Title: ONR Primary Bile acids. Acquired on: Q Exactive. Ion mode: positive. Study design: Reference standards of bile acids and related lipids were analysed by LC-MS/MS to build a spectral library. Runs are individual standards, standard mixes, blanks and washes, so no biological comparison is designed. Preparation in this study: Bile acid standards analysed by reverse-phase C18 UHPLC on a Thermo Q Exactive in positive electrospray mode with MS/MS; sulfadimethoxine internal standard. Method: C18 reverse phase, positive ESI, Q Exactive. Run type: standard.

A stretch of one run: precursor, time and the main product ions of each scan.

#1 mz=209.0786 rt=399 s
strong (>30%): 84.960
medium (5-30%): 53.918 102.970 105.070 116.963 117.960 125.986 135.970 143.997 149.060 209.078

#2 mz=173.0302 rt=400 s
strong (>30%): 122.019 150.014
medium (5-30%): 99.003 100.024 132.004 148.977 149.941
weak (<5%): 80.993 90.903 131.929

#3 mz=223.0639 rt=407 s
strong (>30%): 95.084 155.975 166.956 176.980 199.996 206.016

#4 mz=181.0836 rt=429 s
strong (>30%): 56.965 116.972 140.068
medium (5-30%): 57.935 74.097 97.991 98.961 116.002 117.970 123.041 123.080 139.988 181.083
weak (<5%): 82.870 113.963 134.013

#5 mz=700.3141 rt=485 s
strong (>30%): 659.288
medium (5-30%): 91.865 202.145 452.095 660.289
weak (<5%): 52.919 190.151

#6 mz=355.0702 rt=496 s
strong (>30%): 73.047 91.057 95.016 285.009 355.068
medium (5-30%): 61.011 75.026 77.006 79.021 90.029 90.977 91.866 93.037 97.035 117.073 131.089 313.290 331.302

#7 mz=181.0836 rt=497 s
strong (>30%): 116.972 139.988 140.068
medium (5-30%): 56.965 98.961 113.964 123.042 181.085
weak (<5%): 57.935 83.953 116.002 131.974

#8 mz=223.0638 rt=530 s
strong (>30%): 58.079 223.063

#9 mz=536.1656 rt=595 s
strong (>30%): 167.055 299.062
medium (5-30%): 73.047 91.057 149.045 225.043 239.095 281.051 283.031 300.062 344.977 359.028 415.037
weak (<5%): 221.084 223.064

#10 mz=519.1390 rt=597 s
strong (>30%): 91.057 167.056 299.062
medium (5-30%): 73.047 149.045 239.095 281.051 283.031 300.063 344.977 359.027 415.036
weak (<5%): 168.057 221.085 223.064 225.044 345.977

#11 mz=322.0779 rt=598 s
strong (>30%): 299.062
medium (5-30%): 281.050 283.031 300.063
weak (<5%): 91.057 266.999

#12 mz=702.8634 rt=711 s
strong (>30%): 90.977 158.964 226.952
medium (5-30%): 362.928
weak (<5%): 91.868 294.939 304.911 489.547 545.940 634.678

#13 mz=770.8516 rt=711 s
strong (>30%): 90.977 158.964 226.952
medium (5-30%): 91.869 294.941 362.927
weak (<5%): 172.861 223.237 386.341 504.860 717.084
